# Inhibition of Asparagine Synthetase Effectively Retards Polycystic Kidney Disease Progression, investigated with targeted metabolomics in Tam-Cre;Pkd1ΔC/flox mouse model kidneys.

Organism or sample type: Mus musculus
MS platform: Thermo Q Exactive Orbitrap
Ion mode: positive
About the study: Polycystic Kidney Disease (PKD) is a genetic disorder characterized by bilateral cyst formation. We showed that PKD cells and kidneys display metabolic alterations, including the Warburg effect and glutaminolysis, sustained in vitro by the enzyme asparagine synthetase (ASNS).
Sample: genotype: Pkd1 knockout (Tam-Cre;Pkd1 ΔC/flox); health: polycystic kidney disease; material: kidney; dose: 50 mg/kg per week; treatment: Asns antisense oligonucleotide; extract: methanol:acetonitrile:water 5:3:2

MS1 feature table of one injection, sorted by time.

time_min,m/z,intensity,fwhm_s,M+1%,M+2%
1.79,288.017,2.8e5,1,-,-
1.79,360.213,2.8e5,1,-,-
1.79,363.162,2.3e5,1,-,-
1.79,135.102,1.8e5,2,-,-
1.79,262.111,1.6e5,1,-,-
1.79,195.076,1.3e5,1,-,-
1.79,220.100,9.0e4,2,-,-
1.79,284.111,8.5e4,1,-,-
1.79,253.180,6.9e4,2,-,-
1.79,111.039,6.6e4,6,-,-
1.79,158.045,6.1e4,1,-,-
1.79,246.170,9.8e5,1,14,-
1.79,334.140,9.2e5,1,-,-
1.79,393.209,7.9e5,1,-,-
1.79,371.228,7.1e5,1,-,-
1.79,245.186,4.5e5,1,15,-
1.79,204.087,2.9e5,1,-,-
1.79,714.726,2.2e5,1,-,-
1.79,377.146,1.8e5,1,-,-
1.79,714.560,1.6e5,1,-,-
1.79,857.271,1.5e5,1,-,-
1.79,857.471,1.4e5,2,-,-
1.79,952.744,1.4e5,1,-,-
1.79,266.139,1.1e5,2,-,-
1.79,779.702,1.0e5,2,-,-
1.79,409.183,8.7e4,1,-,-
1.79,477.231,8.6e4,1,-,-
1.79,245.100,6.1e4,1,-,-
1.79,779.337,5.5e4,1,-,-
1.80,428.189,9.7e5,1,18,-
1.80,437.236,6.2e5,1,19,-
1.80,190.050,6.2e5,1,-,-
1.80,415.254,5.1e5,1,-,-
1.80,402.233,3.0e5,1,-,-
1.80,779.428,1.7e5,1,-,-
1.80,407.189,1.6e5,1,-,-
1.80,779.610,1.5e5,2,-,-
1.80,779.519,1.5e5,2,-,-
1.80,209.128,1.2e5,1,-,-
1.80,462.190,1.1e5,3,-,-
1.80,459.119,1.0e5,1,-,-
1.80,164.038,7.9e4,1,-,-
1.80,186.058,7.9e4,4,-,-
1.80,230.102,5.6e4,1,-,-
1.80,233.095,1.3e6,1,11,-
1.80,190.090,1.2e6,1,-,-
1.80,481.262,6.1e5,1,-,-
1.80,279.170,5.5e5,1,-,-
1.80,459.280,5.4e5,1,-,-
1.80,238.144,4.6e5,1,-,-
1.80,208.060,4.6e5,1,-,-
1.80,130.159,4.5e5,1,-,-
1.80,275.160,2.8e5,1,-,-
1.80,446.259,2.4e5,1,-,-
1.80,302.196,1.8e5,1,-,-
1.80,211.132,1.6e5,1,-,-
1.80,173.117,1.2e5,2,-,-
1.80,162.055,1.1e5,4,-,-
1.80,560.328,1.0e5,1,-,-
1.80,308.091,9.9e4,6,-,-
1.80,258.170,8.4e4,2,-,-
1.80,257.099,7.9e4,2,-,-
1.80,179.049,7.8e4,2,-,-
1.80,217.107,6.3e4,2,-,-
1.80,208.133,6.2e4,2,-,-
1.80,170.081,5.4e4,2,-,-
1.80,227.175,5.0e4,1,-,-
1.81,520.333,1.3e6,1,28,-
1.81,564.359,1.1e6,1,23,-
1.81,177.106,8.6e5,1,-,-
1.81,187.123,5.1e5,1,-,-
1.81,503.306,4.7e5,1,-,-
1.81,525.288,4.2e5,1,-,-
1.81,127.112,3.9e5,1,-,-
1.81,547.333,3.7e5,1,-,-
1.81,343.136,3.5e5,1,-,-
1.81,309.144,3.5e5,1,-,-
1.81,569.315,3.4e5,1,-,-
1.81,160.079,3.0e5,1,-,-
1.81,158.081,2.8e5,2,-,-
1.81,240.159,2.7e5,1,-,-
1.81,497.134,2.4e5,1,-,-
1.81,158.096,2.1e5,2,-,-
1.81,374.228,1.9e5,1,-,-
1.81,181.061,1.8e5,1,-,-
1.81,490.286,1.8e5,1,-,-
1.81,346.222,1.5e5,1,-,-
1.81,122.027,1.2e5,2,-,-
1.81,156.066,7.6e4,1,-,-
1.81,318.227,7.2e4,1,-,-
1.81,143.107,6.8e4,4,-,-
1.81,155.070,6.5e4,33,-,-
1.81,304.385,5.8e4,4,-,-
1.81,259.154,4.8e4,9,-,-
1.81,160.097,1.4e6,1,8,-
1.81,608.385,8.2e5,1,28,-
1.81,276.126,5.4e5,1,-,-
1.81,329.159,4.3e5,86,-,-
1.81,613.341,3.1e5,1,-,-
1.81,591.359,2.5e5,1,-,-
